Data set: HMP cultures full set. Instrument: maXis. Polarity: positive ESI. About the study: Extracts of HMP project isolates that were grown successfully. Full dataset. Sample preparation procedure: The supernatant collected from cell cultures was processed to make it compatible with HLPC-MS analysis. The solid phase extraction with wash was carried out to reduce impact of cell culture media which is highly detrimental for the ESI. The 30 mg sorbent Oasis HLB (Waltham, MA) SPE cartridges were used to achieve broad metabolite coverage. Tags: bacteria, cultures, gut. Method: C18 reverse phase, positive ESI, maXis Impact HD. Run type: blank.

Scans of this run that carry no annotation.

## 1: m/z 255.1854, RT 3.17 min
91.0924 9
117.1438 8
127.1069 8
128.1101 7
141.1302 7
154.1286 23
155.1497 9
163.2019 7
164.1178 10
167.1861 17
174.1615 16
180.1427 7
181.1531 100
182.1351 7
182.1575 9
195.1847 9
209.1595 64
210.1603 17
227.1810 75
237.1643 43
240.2287 11
255.1854 74

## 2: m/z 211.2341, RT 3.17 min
81.1022 8
94.0636 5
98.1016 9
110.0722 4
114.1214 3
114.1393 3
135.1628 3
137.1301 2
138.1715 3
144.0596 3
149.1962 5
154.1158 4
154.1447 5
183.1874 4
183.2275 12
184.2317 4
195.2049 3
209.2180 3
211.2347 100

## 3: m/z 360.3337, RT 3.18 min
103.0810 25
155.1383 8
156.1466 17
167.1424 7
168.1521 19
170.1683 9
180.1580 7
185.1630 8
214.1768 10
254.2621 9
258.2588 18
270.2637 66
271.2683 9
282.2697 47
296.2914 18
300.2870 64
301.2913 14
312.2911 6
314.3083 19
324.2975 12
342.3163 12
360.3330 100

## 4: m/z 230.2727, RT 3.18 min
99.1215 26
100.1259 5
125.1278 4
132.1578 100
133.1620 15
181.1721 3
230.2728 2

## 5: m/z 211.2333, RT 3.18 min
98.1007 10
127.1417 5
134.1692 4
138.1838 11
149.1969 4
153.1327 5
154.1403 7
155.1637 3
165.1789 3
168.2128 3
169.1743 4
170.0290 3
177.1965 2
183.2274 9
193.1615 3
211.2337 100

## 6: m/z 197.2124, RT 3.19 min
85.0957 8
113.1190 6
120.1309 3
124.0581 6
124.1629 9
135.1643 6
139.1046 6
151.0672 6
151.1905 5
154.1219 4
154.1400 7
161.1925 3
164.1535 5
168.1382 5
169.2071 17
170.1184 5
188.1363 7
197.2127 100

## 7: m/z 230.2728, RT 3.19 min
99.1226 18
132.1573 100
133.1650 3
181.1743 11

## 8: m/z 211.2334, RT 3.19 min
98.1000 7
114.1378 6
127.1431 5
138.1825 4
149.1785 2
154.1413 7
166.1909 2
167.1472 1
169.1260 4
171.0989 1
178.1115 4
182.1968 3
183.2270 2
184.9282 1
193.1591 2
193.2352 3
195.1836 2
211.2336 100

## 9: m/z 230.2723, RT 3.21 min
81.1030 8
99.1214 29
100.1250 20
111.0257 4
125.1245 17
132.1267 7
132.1566 100
133.1635 13
134.1635 4
149.1774 4
172.1742 6
181.1751 51
184.1891 4
185.1851 6
185.2067 4
191.1151 5
197.2323 4
212.1630 4
212.2540 4
213.2580 5
230.2694 12

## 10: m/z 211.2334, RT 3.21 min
98.1012 16
109.1114 2
110.1059 3
114.1362 3
121.1486 2
122.1369 3
137.1258 4
154.1381 11
155.1443 4
167.0547 2
167.0720 1
167.1988 2
168.1465 4
177.2032 5
178.1587 3
183.2239 8
189.1552 3
192.1796 3
194.2021 4
195.2215 2
211.2341 100

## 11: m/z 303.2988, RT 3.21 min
99.1222 7
111.0987 3
118.1145 15
130.1037 6
130.1211 11
132.1366 8
142.1272 4
143.1352 5
144.1411 10
146.1198 27
147.1206 5
147.1376 3
159.1587 37
160.1617 8
170.1290 12
171.1342 3
188.1485 100
189.1532 12
205.1841 35
206.1887 9
257.2729 14
303.2975 6

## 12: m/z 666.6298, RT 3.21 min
136.1319 5
180.1774 71
181.1791 6
182.1957 17
182.2307 5
215.2298 4
223.2750 10
229.2533 10
245.2163 9
251.2822 52
252.2823 9
279.2874 100
280.2923 17
307.2941 57
308.2996 14
326.3456 16
327.3486 4
342.3243 4
360.3423 21
404.3905 38
405.3900 6
666.6292 32

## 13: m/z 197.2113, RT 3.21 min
98.1024 4
100.1113 6
124.1637 8
126.0954 4
126.1208 4
154.1397 5
169.2022 19
170.2104 2
175.0550 3
178.1304 3
178.1885 2
197.2120 100

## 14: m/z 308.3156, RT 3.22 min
91.0927 4
119.0993 7
123.0965 8
127.1650 5
136.1327 86
137.1342 5
165.1236 40
166.1240 4
182.1579 100
183.1626 9
184.1675 3
262.2870 3
306.3455 3

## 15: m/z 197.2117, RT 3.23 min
84.0760 5
98.0988 27
99.1033 4
100.0711 7
100.1160 4
101.1156 7
113.1205 6
124.1663 11
136.1096 5
141.0779 4
152.1727 11
154.1388 12
160.0560 6
169.2037 13
180.1781 11
181.2261 3
197.2115 100

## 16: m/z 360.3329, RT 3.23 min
103.0848 17
154.1278 16
155.1412 18
156.1451 45
165.1339 15
167.1481 19
168.1504 48
169.1579 17
170.1696 33
182.1695 19
185.1617 19
214.1793 27
254.2599 16
258.2629 22
270.2639 38
282.2691 56
296.2916 28
300.2877 72
301.2929 15
314.3058 24
342.3164 21
360.3349 100

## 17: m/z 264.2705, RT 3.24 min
99.1222 10
103.0983 3
120.1309 100
121.1336 8
149.1245 4
166.1555 94
167.1598 9
218.2462 2

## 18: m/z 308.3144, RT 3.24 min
87.0797 3
109.1480 3
111.1064 3
119.0994 12
120.1393 3
123.0953 19
127.1630 7
136.1321 62
137.1347 7
137.1570 3
147.1022 4
157.1915 3
163.1042 3
165.1246 25
165.2073 3
182.1571 100
183.1579 9
223.2111 3
260.2243 3
262.2924 3
273.3033 3
306.3443 4

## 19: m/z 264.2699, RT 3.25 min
99.1223 10
120.1308 100
121.1336 6
149.1221 4
166.1559 91
167.1600 10
218.2435 4

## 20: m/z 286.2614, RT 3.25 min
91.0905 8
110.1166 13
116.1171 8
130.1155 7
131.1160 6
137.1814 7
140.1038 6
169.1327 6
175.0860 23
176.0804 8
188.1487 9
208.1933 8
212.1449 11
213.1545 8
231.1745 13
239.1796 6
240.2403 6
242.2569 6
251.2583 8
252.1754 6
272.7427 7
286.2612 100

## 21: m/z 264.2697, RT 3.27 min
99.1217 11
103.0982 3
120.1305 80
121.1348 8
166.1556 100
167.1581 11
218.2506 3

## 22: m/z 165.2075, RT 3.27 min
79.0872 14
82.0990 58
83.0543 15
84.9974 24
95.1249 31
96.0691 11
96.1205 100
98.1246 16
103.0875 10
107.0316 9
119.1111 12
120.1279 83
121.1382 22
123.1585 15
137.1601 10
138.1367 15
139.1667 10
139.1846 12
141.1298 27
147.1661 14
149.1692 11
165.2042 11

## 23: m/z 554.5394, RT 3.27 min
84.0788 10
101.1125 20
120.1299 27
126.1060 10
132.1341 11
136.1321 13
154.1859 44
182.1936 15
209.1781 9
215.2300 10
217.2230 11
223.2389 10
227.2074 11
229.2566 11
245.2153 100
246.2219 13
253.3001 10
281.3013 16
342.3245 20
360.3405 13
427.4428 10
455.4471 27

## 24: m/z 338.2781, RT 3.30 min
98.0992 7
116.1152 6
118.1178 8
120.1300 12
130.1178 12
144.1052 23
146.1194 11
166.1593 8
178.2022 10
229.2091 6
232.7311 7
240.2228 6
246.2270 6
260.2123 9
268.2461 14
274.2368 50
292.2578 9
305.2234 6
320.2621 100
321.2644 20
326.6538 6
338.2768 9

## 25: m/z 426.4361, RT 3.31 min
120.1311 2
184.2113 5
195.1740 4
215.2288 100
216.2312 8
309.3095 15
310.3127 3
423.4062 3
424.4074 11

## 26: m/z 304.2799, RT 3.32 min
96.1222 10
118.1149 15
133.1425 14
144.1032 21
148.1391 10
154.1806 13
156.1469 13
171.1385 37
172.1457 14
184.1493 19
188.2196 35
189.2324 11
200.2481 11
212.2049 10
216.2626 11
230.1755 100
231.1726 15
258.2685 16
259.2648 13
286.2571 33
292.7295 11
304.2772 24

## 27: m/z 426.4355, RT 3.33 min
116.1178 7
120.1289 5
166.1545 3
168.2048 7
169.2044 4
184.2085 6
196.2137 5
212.2162 3
215.2271 100
216.2290 12
221.1945 4
229.2461 4
240.2562 3
290.2499 3
309.3095 20
324.2378 3
326.2799 3
357.3714 4
408.4127 4
424.3657 5
424.4101 8
426.4305 4

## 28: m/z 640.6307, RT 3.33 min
116.1180 6
120.1295 6
154.1847 34
155.1934 4
182.1928 15
183.2221 5
211.2285 6
229.2483 7
230.2049 4
244.2307 7
253.2965 5
263.2467 27
281.3015 14
282.3019 5
287.2643 9
315.2755 4
326.3422 11
360.3395 100
361.3406 20
412.3618 7
637.5991 5
640.6338 9

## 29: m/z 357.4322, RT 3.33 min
112.1322 17
116.1177 18
146.1570 9
158.1566 9
160.1782 11
184.1936 9
196.1764 10
200.1539 10
202.2038 51
211.2344 10
212.1463 10
224.2350 8
226.1869 12
250.2790 10
311.2658 11
340.3424 11
340.3937 14
341.3188 9
344.3552 11
346.8008 11
351.7422 12
357.4301 100

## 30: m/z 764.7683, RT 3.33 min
130.1029 4
147.1383 8
169.2036 6
184.1508 3
197.2090 4
215.2329 3
227.1950 4
229.2515 6
230.2087 4
244.2291 100
245.2353 12
298.3016 3
344.3230 7
409.3468 3
422.4445 8
423.4394 3
440.4290 29
441.4228 4
521.5458 7
652.6280 3
761.7115 4
762.6992 3

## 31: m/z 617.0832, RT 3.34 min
101.1125 15
180.1763 45
182.1920 15
182.2262 7
199.1890 19
223.2700 7
227.1958 27
229.2143 7
229.2468 7
245.2167 8
251.2784 50
252.2833 7
279.2852 100
280.2888 19
307.2919 38
308.2950 8
326.3071 7
344.3223 75
345.3205 8
404.3808 20
445.4283 13
583.5620 8

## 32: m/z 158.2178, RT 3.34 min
102.1324 15
116.1542 5
134.6193 6
158.2191 100

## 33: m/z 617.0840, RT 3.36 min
84.0780 17
101.1113 24
120.1290 12
180.1768 55
182.1896 19
199.1903 21
223.2691 11
227.1959 42
229.2487 27
245.2117 10
247.2258 10
251.2784 44
279.2852 100
280.2870 33
307.2893 52
308.2889 11
326.2999 11
344.3232 93
345.3250 22
404.3822 28
445.4267 18
583.5621 10

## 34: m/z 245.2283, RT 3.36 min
85.1002 11
98.0997 9
110.0408 11
113.1055 9
120.1294 41
144.1165 8
154.1366 9
155.1313 10
165.1958 9
172.1563 7
181.1703 12
185.1719 8
198.2330 10
199.0547 4
209.0853 4
213.1573 11
219.1130 9
228.2910 4
228.7513 5
229.2557 8
245.2298 100

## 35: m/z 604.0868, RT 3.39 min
120.1285 31
136.1308 8
154.1844 66
167.1885 8
182.1910 21
183.1904 10
199.1890 16
217.2219 17
227.1945 26
229.2146 10
230.2064 21
253.2938 19
281.2992 26
314.3131 9
342.3205 22
344.3219 100
345.3266 17
368.3731 11
455.4462 21
456.4545 10
583.5606 50
584.5641 18

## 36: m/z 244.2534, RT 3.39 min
81.1003 22
85.0991 100
95.1227 13
98.1030 23
109.1410 23
113.1089 32
117.1131 24
120.1253 37
130.1268 22
132.1542 60
154.1306 53
159.1488 44
197.2098 20
198.1631 15
198.2307 51
199.1213 24
199.2037 11
199.2384 18
217.2230 22
219.1361 12
219.1867 35
225.1923 41

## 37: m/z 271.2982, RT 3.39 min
83.1124 10
84.1165 4
88.1094 8
102.1322 15
106.1308 18
129.1497 5
132.1428 7
133.1601 5
136.1781 10
139.1316 4
142.1424 8
150.1155 7
159.1387 11
172.1386 4
195.2203 22
205.1154 6
242.1863 5
248.2204 5
249.7177 8
255.2593 25
264.1952 5
271.2983 100

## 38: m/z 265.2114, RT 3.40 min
82.0966 4
94.0332 4
98.0990 3
108.0855 6
110.1043 8
120.1337 4
121.1339 4
136.1673 3
137.1531 4
152.1733 4
154.1143 5
164.1682 3
166.1685 8
176.1280 3
182.0057 4
210.1982 26
211.2044 6
217.0939 4
220.2538 3
237.1988 3
255.7375 4
265.2111 100

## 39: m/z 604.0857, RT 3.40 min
84.0764 15
101.1111 11
120.1282 21
136.1314 18
154.1851 58
182.1913 23
183.1892 9
195.1919 7
199.1884 17
217.2176 10
227.1945 23
230.2083 42
245.2219 9
253.2928 16
281.2981 12
314.3137 9
342.3215 18
344.3219 100
345.3258 19
455.4473 21
583.5579 51
584.5669 14

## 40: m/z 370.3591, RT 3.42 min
116.1194 6
130.1182 5
132.1104 8
160.1141 36
160.1416 5
161.1155 6
178.1349 23
183.2233 13
188.1209 42
189.1223 6
201.1546 5
206.1402 27
207.1453 7
211.2285 11
217.1613 6
229.2487 92
230.2511 14
255.2263 10
273.2448 100
274.2473 24
301.2524 90
302.2550 21

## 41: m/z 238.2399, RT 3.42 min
85.1002 3
94.1010 2
97.1360 3
107.1133 2
108.1235 3
109.1077 9
119.1326 3
120.1480 2
121.1393 3
126.1065 2
136.1672 18
137.1461 4
148.1345 10
149.1331 3
154.1840 3
162.1584 3
168.2053 3
178.1942 100
179.1949 9
192.1451 2
238.2401 94

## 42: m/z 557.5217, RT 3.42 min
126.1060 7
170.1842 7
182.1899 4
225.2197 4
230.1971 5
245.2080 6
263.2465 25
277.2205 4
295.2830 37
296.2840 4
326.3385 7
327.3423 5
338.2314 4
360.3368 100
361.3420 21
392.3828 4
417.3726 4
442.4570 7
454.8934 4
503.4269 5
514.4685 4
555.5068 5

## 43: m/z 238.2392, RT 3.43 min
94.1014 2
109.1052 2
109.1417 2
119.1344 4
120.1295 2
123.1038 2
136.1666 14
148.1349 8
149.1427 2
150.1479 2
150.1897 5
164.1714 2
169.1127 3
175.9719 2
178.1950 65
179.0691 2
179.1954 7
180.1967 2
196.2040 2
209.1626 2
216.1740 2
238.2389 100

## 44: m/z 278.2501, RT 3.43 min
79.0850 4
85.0966 12
91.0896 9
108.1300 4
118.1300 5
120.1291 100
121.1296 8
131.0998 4
144.1008 3
147.1361 3
149.1179 3
166.1539 53
167.1539 3
171.1814 6
204.2248 3
218.1321 4
219.1909 4
232.2202 4
233.2291 4
263.2823 4
265.2187 4
267.7113 3

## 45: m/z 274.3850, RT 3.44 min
85.0994 57
88.1134 62
94.1024 25
102.0961 44
104.0942 68
127.1208 30
127.1524 32
131.1373 40
150.1175 62
162.1567 33
172.1677 29
179.1347 32
198.1580 33
200.2174 83
208.1791 33
212.2287 56
217.2648 46
228.2341 100
233.1691 32
234.2310 30
255.1616 27
256.2517 35

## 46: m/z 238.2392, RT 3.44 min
79.0513 3
94.0743 5
124.1258 6
136.1660 19
148.1361 6
149.0840 6
153.0517 8
155.1480 7
165.1543 5
176.1769 8
177.1785 7
178.1916 76
179.1948 8
181.1169 6
191.1520 5
193.2174 7
194.1770 5
194.2260 6
197.1824 7
199.8086 4
206.1321 4
238.2395 100

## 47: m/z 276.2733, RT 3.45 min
85.0995 8
95.0813 4
102.0963 4
104.0948 41
105.0923 7
106.0891 4
120.1286 12
127.1617 17
133.0652 6
133.0850 36
135.1310 5
150.0911 8
150.1175 100
151.1225 10
155.0074 4
162.1562 4
172.1463 4
173.1696 4
182.2247 7
222.1539 4
228.2421 12
228.2701 6

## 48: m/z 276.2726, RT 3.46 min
88.1111 3
104.0928 42
105.0474 3
105.0973 4
109.1449 6
116.1178 2
120.1119 5
127.1627 11
131.1230 2
133.0844 20
136.1804 3
150.1179 100
151.1240 3
152.1164 7
166.1558 4
178.1575 3
228.2482 21
229.2352 2
231.2516 5
233.2648 3
258.2498 4
273.7242 3

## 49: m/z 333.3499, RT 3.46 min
105.1114 4
117.1171 4
119.0947 3
119.1211 8
129.1236 4
130.1158 5
138.1201 4
158.1403 4
174.1944 6
182.1589 5
188.2157 14
189.2304 4
199.1547 4
207.2326 4
212.1994 7
215.1217 4
227.1722 4
234.2421 100
235.2496 20
303.2869 4
310.7690 4
313.2400 3

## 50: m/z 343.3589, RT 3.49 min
85.1016 10
98.0978 7
116.1233 12
118.1319 100
132.1539 49
139.0668 7
156.1423 9
167.1269 15
184.2017 20
198.2265 71
199.2317 23
212.2258 8
217.2428 9
223.2782 8
229.2557 9
249.1674 8
258.2658 8
275.2890 8
276.1807 8
277.1156 7
299.7153 7
335.2784 23

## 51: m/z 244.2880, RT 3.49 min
95.1282 4
98.0991 8
118.1325 100
119.1359 3
120.1289 5
127.1615 50
128.0634 9
128.1674 6
130.1130 6
142.1225 8
147.1299 8
154.1242 6
180.0818 8
181.1656 6
182.1759 9
183.1893 9
201.1413 6
215.2003 10
220.1815 9
226.2542 4
237.1955 5
238.1914 5

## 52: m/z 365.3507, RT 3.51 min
79.0736 5
82.0619 5
84.9928 5
148.1389 11
153.1151 5
157.1626 5
161.0613 7
183.1413 10
220.2406 6
252.2205 15
266.2394 5
282.2892 5
291.2958 5
317.2978 8
337.3431 15
341.0956 5
345.3262 5
355.2888 5
363.3150 8
363.3589 12
363.7974 15
365.3517 100

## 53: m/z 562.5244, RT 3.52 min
84.0784 29
118.1332 37
120.1287 55
199.1855 69
208.1874 20
217.2206 64
227.1905 58
229.2062 28
245.2268 55
292.2798 41
295.2805 58
326.3006 28
342.3171 43
344.3163 100
345.3209 27
346.3314 20
391.8716 25
392.3779 25
427.4376 20
486.4617 56
487.4661 24
539.4998 31

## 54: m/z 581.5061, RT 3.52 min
116.1109 4
120.1297 4
128.1117 3
138.1432 3
181.1005 3
184.1548 3
205.1686 4
209.1766 5
242.2546 4
352.2640 3
382.2892 4
395.8506 7
396.3448 4
409.3598 3
413.3334 3
417.4488 3
531.9564 15
532.4507 12
572.9900 7
573.4879 3
579.4911 3
581.5040 100

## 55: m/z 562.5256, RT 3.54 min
118.1354 17
120.1234 28
199.1818 16
217.2190 37
227.1917 48
249.2573 24
292.2794 15
295.2886 29
296.2802 17
342.3173 38
344.3138 100
345.3131 22
358.3545 18
359.3456 14
405.3726 30
427.4395 15
455.4441 24
472.4751 26
486.4563 30
500.4515 19
539.4990 17
540.5085 14

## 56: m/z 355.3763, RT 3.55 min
79.0874 10
81.0992 11
98.0969 36
98.1148 13
124.1249 62
125.1209 10
129.1205 22
146.1585 9
156.1564 8
157.1616 10
159.1768 65
177.1147 8
185.2055 100
209.1587 12
209.2128 30
210.2278 9
218.2163 8
270.2901 35
272.1830 10
309.2068 10
313.3129 9
353.3625 14

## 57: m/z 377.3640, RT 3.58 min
84.0790 9
85.0987 5
93.0945 5
116.1130 7
120.1266 15
132.1533 8
136.1285 6
146.1623 6
166.1549 8
167.1471 11
175.1356 7
184.2085 6
185.1678 6
194.1973 5
229.2401 5
244.2591 6
267.2060 5
271.2736 6
303.2418 6
354.7990 6
375.3436 9
377.3658 100

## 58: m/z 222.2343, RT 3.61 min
106.1041 13
120.1272 8
121.1347 68
122.1376 8
146.1579 8
148.1677 9
151.0145 9
160.1747 6
161.1860 8
176.2123 100
177.1212 9
177.2158 13
183.0661 7
196.1036 3
199.1404 9
200.0759 7
202.1801 9
212.2285 8
212.9726 8
222.2357 67

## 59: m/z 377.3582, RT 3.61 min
100.1149 10
120.1263 100
124.1092 17
132.1523 11
141.1602 11
148.1309 12
166.1517 79
174.1351 17
179.1862 10
184.2010 27
211.1001 9
220.1636 10
229.2434 25
246.2560 17
263.1555 11
263.2441 13
287.1871 11
287.2559 11
315.1959 10
315.2604 13
336.3090 13
365.2947 16

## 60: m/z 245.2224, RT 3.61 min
83.0818 16
91.0892 19
98.0271 10
98.0984 31
119.1476 17
120.1270 26
124.0479 7
134.1060 13
154.1340 45
165.1998 11
167.2064 14
181.1753 15
183.1385 10
197.2053 6
202.1892 14
217.2182 12
218.0669 6
219.1904 5
245.2231 100

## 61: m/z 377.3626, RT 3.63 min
79.0840 4
84.9913 6
119.1324 4
120.1221 10
134.1066 4
162.1470 3
166.1507 7
183.1210 4
184.2020 8
197.2092 3
209.2410 4
211.2218 4
229.2427 4
244.2575 5
261.1693 3
268.0236 4
313.2238 7
334.2504 4
356.8069 4
364.7943 4
367.8190 3
377.3630 100

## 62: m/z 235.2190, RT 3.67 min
99.0197 9
99.0932 10
110.1102 9
148.1337 10
153.1535 9
188.1937 13
198.2044 11
215.1727 9
216.2032 8
223.1466 9
225.2015 7
235.2202 100

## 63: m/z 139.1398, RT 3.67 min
88.9838 8
96.1072 6
97.0805 5
109.1151 10
119.1315 8
120.0899 6
121.1223 33
139.1388 100
